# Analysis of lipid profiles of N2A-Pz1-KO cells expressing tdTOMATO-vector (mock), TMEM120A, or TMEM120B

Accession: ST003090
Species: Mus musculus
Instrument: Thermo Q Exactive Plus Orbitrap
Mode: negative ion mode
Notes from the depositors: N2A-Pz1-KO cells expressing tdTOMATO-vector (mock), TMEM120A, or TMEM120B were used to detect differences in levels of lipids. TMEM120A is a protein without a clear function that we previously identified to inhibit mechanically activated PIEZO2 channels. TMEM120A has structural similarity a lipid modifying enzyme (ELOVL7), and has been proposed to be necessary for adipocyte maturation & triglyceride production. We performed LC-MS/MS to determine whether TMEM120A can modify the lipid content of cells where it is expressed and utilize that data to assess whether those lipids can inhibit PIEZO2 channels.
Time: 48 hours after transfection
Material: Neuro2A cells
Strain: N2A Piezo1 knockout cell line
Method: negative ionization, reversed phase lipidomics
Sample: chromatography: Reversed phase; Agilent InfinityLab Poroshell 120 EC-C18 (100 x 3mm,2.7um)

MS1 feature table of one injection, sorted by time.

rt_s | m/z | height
902 | 1025.818 | 2.0e5
902 | 986.708 | 1.7e5
902 | 1150.351 | 1.5e5
902 | 966.721 | 1.4e5
902 | 665.572 | 1.3e5
902 | 1136.840 | 1.3e5
902 | 904.873 | 1.1e5
902 | 738.663 | 1.0e5
902 | 1018.299 | 8.5e4
902 | 651.912 | 7.5e4
903 | 992.736 | 3.9e5
903 | 906.676 | 3.9e5
903 | 907.678 | 3.7e5
903 | 638.629 | 2.7e5
903 | 463.452 | 2.1e5
903 | 259.999 | 1.8e5
903 | 1148.842 | 1.6e5
903 | 297.243 | 1.4e5
903 | 666.640 | 1.3e5
903 | 269.212 | 1.3e5
903 | 1439.999 | 1.2e5
903 | 527.483 | 7.2e4
904 | 734.667 | 6.1e5
904 | 700.486 | 2.9e5
904 | 679.600 | 1.2e5
904 | 780.711 | 9.1e4
905 | 430.871 | 2.4e5
905 | 1013.727 | 2.2e5
905 | 623.575 | 1.9e5
905 | 854.668 | 1.7e5
905 | 1442.013 | 1.4e5
905 | 721.600 | 1.3e5
905 | 771.617 | 1.2e5
905 | 1162.354 | 1.2e5
905 | 1038.738 | 1.1e5
905 | 880.661 | 1.1e5
905 | 652.589 | 1.0e5
905 | 728.561 | 9.2e4
905 | 737.642 | 8.8e4
905 | 795.269 | 8.1e4
905 | 213.150 | 7.6e4
905 | 327.180 | 7.5e4
905 | 443.067 | 7.0e4
905 | 661.535 | 6.8e4
905 | 714.500 | 3.0e5
905 | 645.562 | 2.8e5
905 | 641.573 | 2.4e5
905 | 1480.027 | 1.7e5
905 | 1475.995 | 1.4e5
905 | 288.998 | 1.0e5
905 | 688.555 | 1.0e5
906 | 726.503 | 3.5e5
906 | 241.020 | 2.4e5
906 | 617.529 | 2.4e5
906 | 559.471 | 2.0e5
906 | 659.539 | 2.0e5
906 | 686.559 | 1.8e5
906 | 959.712 | 1.2e5
906 | 745.599 | 1.1e5
906 | 431.048 | 7.9e4
906 | 980.322 | 7.6e4
906 | 461.015 | 6.8e4
906 | 283.272 | 6.5e4
906 | 753.608 | 6.3e4
907 | 1403.991 | 5.7e5
907 | 637.625 | 5.3e5
907 | 561.562 | 2.6e5
907 | 685.556 | 1.8e5
907 | 513.444 | 1.1e5
907 | 702.499 | 9.4e4
907 | 871.630 | 9.1e4
907 | 739.510 | 8.3e4
907 | 293.176 | 8.1e4
907 | 368.361 | 7.8e4
907 | 255.226 | 7.3e4
908 | 1455.018 | 6.6e5
908 | 722.668 | 4.5e5
908 | 240.983 | 4.0e5
908 | 667.588 | 3.0e5
908 | 664.625 | 2.4e5
908 | 944.737 | 2.1e5
908 | 643.544 | 2.1e5
908 | 801.809 | 1.9e5
908 | 1478.011 | 1.7e5
908 | 712.575 | 1.6e5
908 | 897.686 | 1.5e5
908 | 982.752 | 1.4e5
908 | 547.546 | 1.2e5
908 | 642.576 | 1.1e5
908 | 667.661 | 1.0e5
908 | 789.660 | 8.5e4
908 | 466.471 | 6.9e4
909 | 681.678 | 2.0e5
909 | 754.696 | 1.5e5
909 | 1481.032 | 1.3e5
909 | 738.589 | 8.2e4
909 | 725.641 | 8.0e4
909 | 242.221 | 7.0e4
909 | 1474.984 | 6.6e4
909 | 796.263 | 6.6e4
